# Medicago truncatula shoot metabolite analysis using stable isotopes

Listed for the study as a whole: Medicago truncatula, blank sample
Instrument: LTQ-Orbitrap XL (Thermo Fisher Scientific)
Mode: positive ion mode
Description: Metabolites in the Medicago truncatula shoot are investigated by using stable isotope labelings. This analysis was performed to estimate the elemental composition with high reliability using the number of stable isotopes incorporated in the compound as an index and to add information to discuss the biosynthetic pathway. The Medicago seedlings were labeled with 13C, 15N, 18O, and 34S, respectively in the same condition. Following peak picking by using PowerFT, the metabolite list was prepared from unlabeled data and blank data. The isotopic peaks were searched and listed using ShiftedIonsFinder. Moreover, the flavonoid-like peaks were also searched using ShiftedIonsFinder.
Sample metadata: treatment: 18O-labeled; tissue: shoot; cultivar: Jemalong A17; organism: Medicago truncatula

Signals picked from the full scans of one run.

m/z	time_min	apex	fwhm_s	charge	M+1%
131.125	5.32	2.0e5	14	-	-
158.964	5.32	1.9e5	18	-	-
457.009	5.32	1.3e5	11	-	-
378.901	5.32	1.3e5	11	-	-
530.850	5.32	1.1e5	8	-	-
124.923	5.35	6.2e5	5	-	-
478.836	5.35	6.2e5	18	1	5
394.875	5.35	4.5e5	16	-	-
630.785	5.35	3.5e5	15	-	-
546.824	5.35	2.8e5	16	-	-
698.773	5.35	2.0e5	12	-	-
389.022	5.35	1.8e5	11	-	-
866.696	5.35	1.8e5	16	-	-
782.734	5.35	1.8e5	15	-	-
404.996	5.35	1.6e5	11	-	-
472.983	5.35	1.4e5	9	-	-
614.811	5.35	1.2e5	15	-	-
850.722	5.35	1.2e5	9	-	-
321.034	5.37	3.9e5	11	1	6
714.747	5.37	3.0e5	16	-	-
253.047	5.37	2.2e5	11	-	-
934.684	5.37	1.2e5	12	-	-
131.131	5.40	2.4e5	12	-	-
131.134	5.40	2.0e5	14	-	-
131.133	5.40	1.9e5	17	-	-
337.008	5.40	1.8e5	11	-	-
131.122	5.40	1.5e5	14	-	-
131.137	5.40	1.5e5	14	-	-
131.135	5.40	1.2e5	14	-	-
364.791	5.42	3.8e5	7	-	-
212.842	5.42	3.6e5	7	-	-
280.830	5.42	2.9e5	7	-	-
196.869	5.42	2.9e5	6	-	-
432.779	5.42	2.8e5	7	-	-
448.753	5.42	2.7e5	6	-	-
348.817	5.42	2.6e5	7	-	-
516.741	5.42	2.4e5	7	-	-
416.805	5.42	2.3e5	6	-	-
600.702	5.42	2.0e5	6	-	-
584.728	5.42	1.9e5	7	-	-
